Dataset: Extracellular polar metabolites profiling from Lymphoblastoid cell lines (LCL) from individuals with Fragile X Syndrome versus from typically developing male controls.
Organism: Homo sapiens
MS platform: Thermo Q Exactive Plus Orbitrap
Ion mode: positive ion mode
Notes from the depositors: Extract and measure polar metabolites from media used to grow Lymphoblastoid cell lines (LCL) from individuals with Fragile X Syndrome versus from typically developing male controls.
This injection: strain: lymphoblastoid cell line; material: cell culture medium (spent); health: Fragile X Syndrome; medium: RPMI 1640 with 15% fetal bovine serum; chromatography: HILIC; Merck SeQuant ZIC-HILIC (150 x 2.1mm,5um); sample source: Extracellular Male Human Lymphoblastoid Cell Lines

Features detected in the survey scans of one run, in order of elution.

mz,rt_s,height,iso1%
150.027,79,2.4e4,-
160.109,81,3.1e4,-
231.206,81,2.8e4,-
155.047,81,2.6e4,-
99.100,81,2.5e4,-
161.107,81,2.0e4,-
224.881,82,4.0e4,-
163.133,82,3.9e4,-
161.082,82,3.5e4,-
130.155,82,3.4e4,-
83.050,82,3.4e4,-
158.129,82,3.1e4,-
184.169,82,2.4e4,-
190.097,82,2.1e4,-
306.181,82,1.9e4,-
154.123,84,2.8e4,-
207.124,84,2.7e4,-
241.179,84,2.4e4,-
261.121,84,2.3e4,-
237.196,85,3.3e5,16
150.091,85,3.2e4,-
71.069,85,3.0e4,-
232.118,85,3.0e4,-
710.516,85,2.7e4,-
168.175,85,2.6e4,-
904.828,85,2.6e4,-
152.107,85,2.4e4,-
191.085,85,2.1e4,-
124.041,86,3.5e4,-
232.169,86,2.6e4,-
206.154,88,1.1e5,-
130.164,88,4.1e4,-
113.112,88,3.1e4,-
194.103,88,2.6e4,-
152.118,88,2.5e4,-
127.073,89,2.4e4,-
149.071,91,3.5e4,-
215.175,91,2.5e4,-
145.985,92,4.1e4,-
93.041,92,3.0e4,-
